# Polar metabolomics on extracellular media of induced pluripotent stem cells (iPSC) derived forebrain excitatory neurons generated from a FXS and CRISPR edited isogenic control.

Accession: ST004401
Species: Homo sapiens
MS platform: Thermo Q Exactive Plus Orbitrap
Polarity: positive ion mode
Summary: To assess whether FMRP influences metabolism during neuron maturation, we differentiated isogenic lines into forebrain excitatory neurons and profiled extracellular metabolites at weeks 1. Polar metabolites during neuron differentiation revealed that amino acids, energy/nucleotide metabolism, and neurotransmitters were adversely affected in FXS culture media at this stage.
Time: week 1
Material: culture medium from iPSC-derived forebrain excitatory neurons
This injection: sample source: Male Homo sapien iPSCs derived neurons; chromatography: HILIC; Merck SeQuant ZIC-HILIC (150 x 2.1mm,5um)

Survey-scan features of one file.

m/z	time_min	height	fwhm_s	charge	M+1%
158.986	0.80	3.2e4	35	-	-
101.060	0.80	3.1e4	20	-	-
74.099	0.80	3.1e4	12	-	-
148.087	0.83	2.2e5	121	-	-
112.112	0.83	1.7e5	121	-	-
208.022	0.83	5.1e4	15	-	-
142.061	0.83	4.2e4	89	-	-
89.108	0.83	4.0e4	89	-	-
141.139	0.83	3.1e4	17	-	-
171.077	0.83	2.8e4	16	-	-
211.144	0.85	3.3e4	25	-	-
114.075	0.85	2.9e4	16	-	-
147.080	0.85	2.7e4	15	-	-
130.154	0.87	7.0e4	26	-	-
88.051	0.87	3.7e4	68	-	-
111.044	0.87	3.4e4	13	-	-
98.985	0.87	2.9e4	26	-	-
184.133	0.90	4.0e4	35	-	-
178.086	0.90	3.8e4	9	-	-
144.077	0.90	3.7e4	19	-	-
208.170	0.90	3.6e4	52	-	-
212.106	0.92	3.6e4	16	-	-
156.138	0.92	3.1e4	50	-	-
153.139	0.95	2.7e4	13	-	-
188.129	0.97	5.2e4	39	-	-
283.165	0.97	3.5e4	32	-	-
180.088	0.97	3.4e4	15	-	-
178.072	0.97	2.7e4	15	-	-
297.221	1.00	4.5e4	60	-	-
163.075	1.00	3.3e4	44	-	-
663.454	1.00	3.2e4	19	-	-
193.095	1.00	3.1e4	22	-	-
277.095	1.00	3.1e4	22	-	-
125.038	1.00	2.9e4	17	-	-
131.156	1.02	5.3e4	38	-	-
206.067	1.02	3.9e4	48	-	-
173.129	1.02	3.3e4	42	-	-
154.050	1.02	2.9e4	26	-	-
326.280	1.02	2.9e4	7	-	-
208.023	1.04	4.7e4	16	-	-
194.104	1.04	4.2e4	87	-	-
106.065	1.04	3.5e4	76	-	-
236.035	1.04	3.3e4	13	-	-
157.170	1.09	5.4e4	70	-	-
145.076	1.09	3.6e4	33	-	-
335.158	1.09	2.8e4	51	-	-
131.165	1.12	3.6e4	28	-	-
225.123	1.12	3.5e4	26	-	-
84.064	1.12	3.5e4	39	-	-
269.211	1.12	3.2e4	35	-	-
119.061	1.12	2.8e4	25	-	-
107.050	1.12	2.7e4	20	-	-
83.086	1.12	2.6e4	20	-	-
251.054	1.17	4.7e4	89	-	-
215.158	1.17	3.6e4	16	-	-
107.967	1.17	2.8e4	15	-	-
107.061	1.19	3.7e5	64	-	-
202.109	1.19	1.0e5	119	-	-
135.067	1.19	8.5e4	119	-	-
208.022	1.19	6.2e4	12	-	-
160.901	1.19	5.1e4	25	-	-
150.091	1.19	4.3e4	54	-	-
168.102	1.19	3.7e4	66	-	-
296.052	1.19	3.7e4	47	-	-
128.144	1.19	3.4e4	16	-	-
238.180	1.19	3.1e4	26	-	-
180.150	1.19	3.0e4	17	-	-
160.087	1.19	3.0e4	17	-	-
203.184	1.19	2.7e4	32	-	-
113.071	1.21	4.4e5	47	-	-
114.128	1.21	2.7e5	119	1	11
151.098	1.21	2.4e5	119	-	-
106.087	1.21	2.2e5	115	-	-
141.102	1.21	1.1e5	116	-	-
121.076	1.21	9.6e4	116	-	-
142.098	1.21	7.2e4	115	-	-
132.121	1.21	4.4e4	108	-	-
197.103	1.21	4.0e4	92	-	-
194.092	1.21	3.8e4	96	-	-
152.093	1.21	3.7e4	45	-	-
165.066	1.21	3.4e4	15	-	-
193.002	1.21	3.0e4	13	-	-
240.171	1.21	2.7e4	48	-	-
232.155	1.24	2.5e4	16	-	-
158.040	1.26	3.8e4	36	-	-
111.044	1.26	3.3e4	20	-	-
199.152	1.29	6.2e4	87	-	-
212.104	1.29	4.3e4	20	-	-
178.086	1.29	3.6e4	29	-	-
101.116	1.29	3.1e4	35	-	-
183.124	1.29	3.0e4	19	-	-
394.353	1.29	2.6e4	9	-	-
140.093	1.29	2.5e4	12	-	-
122.072	1.31	3.7e5	122	-	-
149.082	1.31	2.3e5	121	-	-
154.098	1.31	2.1e5	121	-	-
150.103	1.31	1.6e5	121	-	-
139.087	1.31	1.4e5	119	-	-
190.098	1.31	4.1e4	38	-	-
141.085	1.31	3.6e4	60	-	-
